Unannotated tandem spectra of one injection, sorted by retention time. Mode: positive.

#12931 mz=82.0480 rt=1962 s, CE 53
#peak_mz	I(rel) (%)
63.181	99.0
64.839	100.0
74.655	96.1

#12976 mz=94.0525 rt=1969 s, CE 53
#peak_mz	I(rel) (%)
71.378	95.0
89.095	100.0

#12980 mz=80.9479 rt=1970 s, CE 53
#peak_mz	I(rel) (%)
51.079	4.1
53.998	18.9
54.034	100.0

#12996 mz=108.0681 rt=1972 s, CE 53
#peak_mz	I(rel) (%)
54.820	77.1
58.102	77.0
80.932	96.7
100.945	100.0

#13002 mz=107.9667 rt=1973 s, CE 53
#peak_mz	I(rel) (%)
51.901	100.0
66.027	89.1
84.017	81.5
85.987	96.1

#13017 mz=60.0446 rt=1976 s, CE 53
#peak_mz	I(rel) (%)
54.574	1.4
60.045	100.0

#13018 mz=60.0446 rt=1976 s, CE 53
#peak_mz	I(rel) (%)
50.302	97.6
52.933	100.0
56.911	90.2

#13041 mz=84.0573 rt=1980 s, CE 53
#peak_mz	I(rel) (%)
56.050	100.0
77.752	40.5
81.120	44.3

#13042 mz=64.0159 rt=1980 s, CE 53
#peak_mz	I(rel) (%)
54.020	100.0
55.931	85.3

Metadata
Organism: Rattus norvegicus
MS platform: Thermo Q Exactive Orbitrap
Preparation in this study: Serum (100 µL) extracted with cold methanol/acetone/acetonitrile (1:1:1), dried, reconstituted in methanol/acetonitrile; ZIC-HILIC LC-HRMS on Q Exactive Orbitrap, data-dependent MS2, Compound Discoverer.
Health: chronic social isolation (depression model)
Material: serum
Time: 3 weeks treatment
Treatment: fluoxetine
Dose: 15 mg/kg/day
Title: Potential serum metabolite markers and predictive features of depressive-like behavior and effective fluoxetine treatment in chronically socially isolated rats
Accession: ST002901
